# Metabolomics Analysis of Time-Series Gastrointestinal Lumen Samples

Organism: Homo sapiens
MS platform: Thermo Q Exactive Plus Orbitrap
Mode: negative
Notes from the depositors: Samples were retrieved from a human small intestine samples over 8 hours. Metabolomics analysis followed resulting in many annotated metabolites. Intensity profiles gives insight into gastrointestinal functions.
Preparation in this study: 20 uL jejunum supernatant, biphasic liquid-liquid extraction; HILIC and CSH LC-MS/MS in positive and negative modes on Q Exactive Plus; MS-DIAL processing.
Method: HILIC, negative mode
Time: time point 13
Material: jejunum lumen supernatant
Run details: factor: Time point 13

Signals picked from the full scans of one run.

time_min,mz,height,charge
8.55,134.863,1.3e5,-
8.55,185.946,1.0e5,-
8.55,244.129,7.2e5,1
8.55,695.202,2.2e5,1
8.55,586.245,2.0e5,1
8.55,632.203,1.9e5,1
8.56,112.984,3.6e5,-
8.56,683.224,2.2e5,1
8.56,404.103,2.0e5,1
8.56,132.866,1.8e5,-
8.56,575.181,1.1e5,1
8.56,447.134,1.1e5,1
8.56,491.160,3.1e5,1
8.56,100.932,3.0e5,-
8.56,455.101,2.5e5,1
8.56,360.070,1.2e5,1
8.57,573.213,3.4e5,1
8.58,213.087,3.9e5,1
8.59,243.098,6.4e5,1
8.60,112.984,4.3e5,-
8.60,385.098,4.2e5,1
8.60,133.049,3.5e5,-
8.60,339.092,2.8e5,1
8.60,305.087,2.3e5,1
8.60,241.092,2.0e5,1
8.61,189.087,6.2e5,1
8.61,430.193,1.1e5,-
8.61,277.068,1.1e5,-
8.62,359.156,1.4e5,-
8.62,115.919,9.9e4,-
8.62,377.107,9.4e4,-
8.63,105.018,3.8e5,-
8.63,339.166,1.1e5,1
8.64,133.049,3.3e5,-
8.64,101.023,1.9e5,-
8.64,643.341,2.2e5,1
8.65,375.187,1.2e5,1
8.66,75.007,1.4e5,-
8.67,506.153,2.2e5,1
8.67,288.119,2.0e5,1
8.67,676.293,1.0e5,1
8.67,306.082,5.9e5,1
8.67,373.172,1.6e5,1
8.67,203.102,1.0e5,-
8.68,172.087,1.1e5,-
8.69,265.093,3.7e5,1
8.69,127.050,3.2e5,-
8.69,587.158,1.6e5,1
8.69,225.060,1.6e5,-
8.69,128.034,1.4e5,-
8.69,229.082,2.7e5,1
8.69,146.057,1.3e5,-
8.70,105.018,4.3e5,-
8.70,346.161,1.3e5,-
8.70,110.984,1.0e5,-
8.70,160.060,9.6e4,-
8.71,230.113,5.0e5,1
8.71,313.112,4.6e5,1
8.71,402.163,3.2e5,1
8.71,100.932,2.9e5,-
8.71,242.079,2.8e5,1
8.71,332.145,2.1e5,-
8.71,360.140,1.6e5,-
8.71,285.989,1.1e5,-
8.71,193.070,9.6e4,-
8.72,237.060,5.7e5,1
8.72,149.085,5.1e5,-
8.72,146.057,4.4e5,-
8.72,291.130,2.7e5,-
8.72,213.048,2.5e5,-
8.72,264.108,2.2e5,-
8.72,109.039,2.2e5,-
8.72,131.075,1.2e5,-
8.72,125.034,1.2e5,-
8.72,258.072,1.2e5,-
8.72,361.172,1.1e5,-
8.72,331.994,9.4e4,-
8.73,146.044,3.9e5,-
8.73,584.229,3.8e5,1
8.73,245.033,2.8e5,-
8.73,543.277,2.6e5,1
8.73,318.129,1.6e5,-
8.73,171.076,1.3e5,-
8.73,101.070,1.2e5,-
8.73,272.124,9.4e4,-
8.73,543.203,3.2e5,1
8.73,492.208,2.4e5,1
8.73,369.102,2.2e5,1
8.74,89.023,4.8e5,-
8.75,357.177,3.2e5,1
8.75,260.124,2.0e5,-
8.76,294.109,4.0e5,1
8.76,100.932,2.6e5,-
8.77,133.049,3.1e5,-
8.77,437.166,2.7e5,1
8.77,101.023,2.2e5,-
8.77,444.209,1.3e5,1
8.77,265.093,9.7e4,-
8.78,228.098,3.7e5,1
8.78,75.029,1.6e5,-
